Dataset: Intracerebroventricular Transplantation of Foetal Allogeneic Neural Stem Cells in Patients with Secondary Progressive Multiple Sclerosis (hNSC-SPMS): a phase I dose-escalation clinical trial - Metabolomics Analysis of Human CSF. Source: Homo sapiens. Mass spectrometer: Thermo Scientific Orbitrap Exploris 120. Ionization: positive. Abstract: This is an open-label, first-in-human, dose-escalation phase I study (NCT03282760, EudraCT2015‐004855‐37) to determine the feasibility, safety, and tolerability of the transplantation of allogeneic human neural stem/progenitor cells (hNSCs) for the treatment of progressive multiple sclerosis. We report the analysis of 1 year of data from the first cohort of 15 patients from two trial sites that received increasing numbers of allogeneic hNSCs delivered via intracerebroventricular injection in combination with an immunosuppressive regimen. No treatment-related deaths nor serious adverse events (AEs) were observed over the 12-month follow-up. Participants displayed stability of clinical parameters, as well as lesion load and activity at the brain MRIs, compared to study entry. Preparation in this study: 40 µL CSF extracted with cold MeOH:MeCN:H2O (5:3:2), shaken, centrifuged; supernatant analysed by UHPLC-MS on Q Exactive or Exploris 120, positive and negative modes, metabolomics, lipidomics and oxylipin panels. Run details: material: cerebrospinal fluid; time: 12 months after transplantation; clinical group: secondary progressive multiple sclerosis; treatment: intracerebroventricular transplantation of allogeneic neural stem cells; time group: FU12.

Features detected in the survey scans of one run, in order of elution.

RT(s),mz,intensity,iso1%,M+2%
228,175.4918,4.0e5,-,-
228,113.5185,3.8e5,-,-
228,145.9544,3.8e5,-,-
228,92.5035,3.6e5,-,-
228,427.5793,3.6e5,-,-
228,120.0256,3.4e5,-,-
228,418.0703,3.4e5,-,-
228,185.9970,3.4e5,-,-
228,428.0798,3.3e5,-,-
228,291.8848,3.2e5,-,-
228,406.0685,3.2e5,-,-
228,332.9111,3.1e5,-,-
228,143.9809,2.9e5,-,-
228,130.0349,2.8e5,-,-
228,208.0152,2.5e5,-,-
228,92.0063,2.4e5,-,-
228,429.5591,2.2e5,-,-
228,132.0322,2.0e5,-,-
228,113.5280,1.9e5,-,-
228,163.4910,1.3e5,-,-
229,112.9670,7.4e5,-,-
229,285.8936,7.1e5,-,-
229,119.0294,6.9e5,-,-
229,100.0141,6.7e5,-,-
229,131.0350,6.6e5,-,-
229,142.9591,6.3e5,-,-
229,271.9165,6.3e5,-,-
229,167.9863,6.1e5,-,-
229,149.9879,5.9e5,-,-
229,326.9201,5.7e5,-,-
229,102.5358,5.6e5,-,-
229,184.4854,5.5e5,-,-
229,327.9186,5.4e5,-,-
229,91.0060,5.4e5,-,-
229,142.9912,5.0e5,-,-
229,434.0261,4.9e5,61,-
229,421.7715,4.8e5,41,-
229,420.2898,4.6e5,59,-
229,89.0108,4.6e5,-,-
229,248.1476,4.0e5,-,-
229,435.0256,3.9e5,-,-
229,591.0692,3.8e5,46,-
229,259.0286,3.5e5,-,-
229,112.5167,3.5e5,-,-
229,288.6409,3.3e5,-,-
229,108.5177,2.9e5,-,-
229,133.0330,2.8e5,-,-
229,157.9884,2.7e5,-,-
229,143.9968,2.6e5,-,-
229,158.9722,2.5e5,-,-
229,78.9991,2.3e5,-,-
229,303.9042,2.2e5,-,-
229,298.0820,2.0e5,-,-
229,101.0105,1.9e5,-,-
229,443.0313,1.9e5,-,-
229,187.9813,1.8e5,-,-
229,197.0008,1.7e5,-,-
229,496.3400,1.7e5,-,-
229,78.5005,1.4e5,-,-
229,114.5175,1.3e5,-,-
229,97.9689,6.4e5,-,-
229,158.9861,6.0e5,-,-
229,213.9462,5.4e5,-,-
229,200.9957,5.3e5,-,-
229,117.9596,4.4e5,-,-
229,359.8186,4.3e5,-,-
229,157.9738,4.2e5,-,-
229,91.0087,4.2e5,-,-
229,203.0218,4.2e5,-,-
229,161.9952,3.9e5,-,-
229,333.0474,3.9e5,-,-
229,115.5163,3.8e5,-,-
229,201.9909,3.5e5,-,-
229,338.9065,3.4e5,-,-
229,119.5139,3.4e5,-,-
229,296.5380,3.3e5,-,-
229,407.7559,2.9e5,-,-
229,96.9610,2.9e5,-,-
229,131.0217,2.8e5,-,-
229,196.9935,2.6e5,-,-
229,96.5150,2.5e5,-,-
229,234.4595,2.2e5,-,-
229,522.1362,2.1e5,-,-
229,522.3560,2.1e5,-,-
229,120.5258,2.0e5,-,-
229,222.0325,1.9e5,-,-
229,272.9138,1.8e5,-,-
229,70.0126,1.6e5,-,-
229,334.0470,1.6e5,-,-
229,160.9644,1.5e5,-,-
229,231.9583,1.4e5,-,-
229,295.8830,6.7e5,-,-
229,151.9497,6.6e5,-,-
229,114.9672,5.9e5,-,-
229,433.7993,4.8e5,-,-
229,297.8799,4.6e5,-,-
229,129.5357,3.7e5,-,-
229,130.9582,3.4e5,-,-
229,167.9634,3.4e5,-,-
229,340.9055,3.3e5,-,-
